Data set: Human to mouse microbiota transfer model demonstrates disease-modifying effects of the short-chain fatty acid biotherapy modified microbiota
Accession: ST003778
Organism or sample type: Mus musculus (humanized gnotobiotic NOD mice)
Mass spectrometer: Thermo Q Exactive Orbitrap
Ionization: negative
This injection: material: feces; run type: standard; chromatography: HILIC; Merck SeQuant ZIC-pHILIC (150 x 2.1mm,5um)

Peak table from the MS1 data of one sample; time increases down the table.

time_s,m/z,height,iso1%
1705,158.912,3.5e4,-
1706,701.510,4.1e4,-
1706,763.463,3.4e4,-
1707,255.205,7.3e4,-
1707,182.009,5.5e4,-
1707,286.177,5.3e4,-
1707,757.422,5.1e4,-
1707,716.472,4.9e4,-
1707,213.161,3.9e4,-
1708,93.034,1.5e5,-
1708,143.083,4.9e4,-
1708,151.040,4.5e4,-
1708,490.873,4.4e4,-
1708,158.944,3.6e4,-
1709,103.040,2.1e5,-
1709,289.160,6.2e4,-
1709,163.113,4.5e4,-
1709,846.459,5.4e4,-
1709,283.247,4.8e4,-
1709,283.252,4.2e4,-
1709,249.149,3.5e4,-
1709,87.009,3.2e4,-
1710,738.512,5.3e4,-
1710,451.394,4.3e4,-
1710,280.237,3.3e4,-
1711,673.480,6.2e4,-
1711,225.149,4.5e4,-
1711,784.461,4.3e4,-
1711,160.911,3.9e4,-
1711,759.420,3.9e4,-
1711,154.098,3.3e4,-
1712,130.041,5.8e4,-
1712,823.477,4.9e4,-
1712,272.018,4.3e4,-
1713,141.092,3.9e4,-
1715,274.181,4.1e4,-
1715,135.945,3.4e4,-
1716,225.125,3.9e4,-
1723,356.996,4.3e4,-
1728,169.929,9.4e4,-
1731,136.052,1.5e5,-
1731,91.030,1.3e5,-
1731,145.052,1.2e5,-
1731,92.025,1.2e5,-
1731,163.062,1.1e5,-
1731,111.056,1.1e5,-
1731,148.052,1.0e5,-
1731,97.041,9.1e4,-
1731,122.036,8.7e4,-
1731,121.052,7.9e4,-
1731,150.067,7.1e4,-
1731,130.041,7.0e4,-
1731,147.067,6.2e4,-
1731,105.046,6.1e4,-
1731,138.067,5.9e4,-
1731,118.041,5.7e4,-
1731,177.078,5.4e4,-
1731,162.067,4.7e4,-
1731,107.025,4.6e4,-
1731,108.020,4.2e4,-
1731,161.046,3.6e4,-
1731,189.078,3.6e4,-
1731,116.025,3.3e4,-
1737,251.031,3.7e4,-
1739,252.930,6.2e4,-
1740,292.922,5.5e4,-
1741,107.036,1.3e5,-
1743,358.894,5.6e4,-
1744,94.993,5.0e4,-
1744,186.958,4.5e4,-
1744,398.887,3.4e4,-
1747,185.963,1.5e5,-
1756,105.046,4.0e4,-
1757,98.949,7.4e4,-
1758,101.981,2.0e5,-
1759,223.919,4.9e4,-
1763,132.057,1.4e5,-
1763,131.036,6.0e4,-
1763,121.052,6.0e4,-
1763,134.036,5.8e4,-
1763,148.052,5.6e4,-
1763,133.052,5.2e4,-
1763,130.041,5.1e4,-
1763,186.078,4.7e4,-
1811,136.052,2.0e5,-
1811,145.052,1.9e5,-
1811,132.057,1.8e5,-
1811,163.062,1.7e5,-
1811,92.025,1.4e5,-
1811,148.052,1.4e5,-
1811,120.057,1.3e5,-
1811,111.056,1.2e5,-
1811,150.067,1.2e5,-
1811,123.056,1.2e5,-
1811,130.041,1.1e5,-
1811,159.067,1.1e5,-
1811,122.036,1.1e5,-
1811,134.036,1.0e5,-
1811,133.052,1.0e5,-
1811,97.041,9.9e4,-
1811,186.078,9.9e4,-
1811,131.036,9.6e4,-
1811,121.052,9.2e4,-
1811,124.051,8.9e4,-
1811,110.036,8.9e4,-
1811,147.067,8.7e4,-
1811,138.067,8.6e4,-
1811,105.046,8.5e4,-
1811,95.025,8.1e4,-
1811,118.041,7.8e4,-
1811,177.078,7.3e4,-
1811,107.025,7.1e4,-
1811,162.067,5.9e4,-
1811,173.083,5.9e4,-
1811,175.062,5.7e4,-
1811,189.078,5.5e4,-
1811,172.063,4.7e4,-
1811,198.078,4.3e4,-
1811,187.062,4.3e4,-
1811,134.072,4.2e4,-
1811,144.057,4.1e4,-
1811,161.046,3.9e4,-
1811,146.072,3.9e4,-
1820,130.041,4.4e4,-
1841,107.036,1.5e5,-
1841,132.057,7.9e4,-
1841,145.052,6.8e4,-
1841,163.062,5.8e4,-
1841,148.052,5.3e4,-
1841,105.046,3.6e4,-
1862,122.036,1.6e5,-
1862,121.052,1.4e5,-
1862,163.062,1.3e5,-
1862,124.051,1.2e5,-
1862,132.057,1.2e5,-
1862,134.036,1.1e5,-
1862,136.052,1.1e5,-
1862,148.052,1.1e5,-
1862,133.052,1.1e5,-
1862,145.052,1.0e5,-
1862,120.057,9.5e4,-
1862,150.067,8.1e4,-
1862,175.062,7.4e4,-
1862,125.035,7.3e4,-
1862,131.036,6.9e4,-
1862,135.067,6.8e4,-
1862,149.047,5.4e4,-
1862,147.067,5.3e4,-
1862,118.041,5.3e4,-
1862,138.067,5.3e4,-
1862,177.078,4.6e4,-
1862,161.046,4.3e4,-
1862,162.067,4.1e4,-
1862,189.078,3.8e4,-
1862,190.073,3.7e4,-
1867,107.036,1.7e5,-
1900,132.057,1.5e5,-
1900,145.052,1.2e5,-
1900,163.062,1.1e5,-
1900,136.052,9.0e4,-
1900,131.036,7.6e4,-
1900,148.052,7.5e4,-
1900,130.041,6.0e4,-
1911,147.067,2.2e5,-
1911,149.047,2.1e5,-
1911,159.067,2.1e5,-
1911,162.067,2.0e5,-
1911,130.041,2.0e5,-
1911,110.036,1.9e5,-
1911,134.072,1.8e5,-
1911,118.041,1.8e5,-
1911,92.025,1.8e5,-
1911,95.025,1.7e5,-
1911,138.067,1.7e5,-
1911,161.047,1.7e5,-
1911,189.078,1.6e5,-
1911,107.025,1.6e5,-
1911,125.035,1.6e5,-
1911,111.056,1.4e5,-
1911,186.078,1.4e5,-
1911,97.041,1.4e5,-
1911,108.020,1.4e5,-
1911,173.083,1.3e5,-
1911,187.062,1.1e5,-
1911,98.025,1.0e5,-
1911,146.072,1.0e5,-
1911,113.036,9.9e4,-
1911,105.046,9.7e4,-
1911,111.020,9.2e4,-
1911,173.047,9.1e4,-
1911,127.051,8.8e4,-
1911,198.078,8.4e4,-
1911,138.031,8.0e4,-
1911,165.078,7.3e4,-
1911,201.078,7.3e4,-
1911,185.082,6.1e4,-
1911,94.005,5.9e4,-
1911,210.079,5.9e4,-
1911,108.057,5.5e4,-
1911,116.025,5.3e4,-
1911,143.083,5.2e4,-
1911,165.041,4.7e4,-
1911,172.958,4.7e4,-
1911,114.019,4.0e4,-
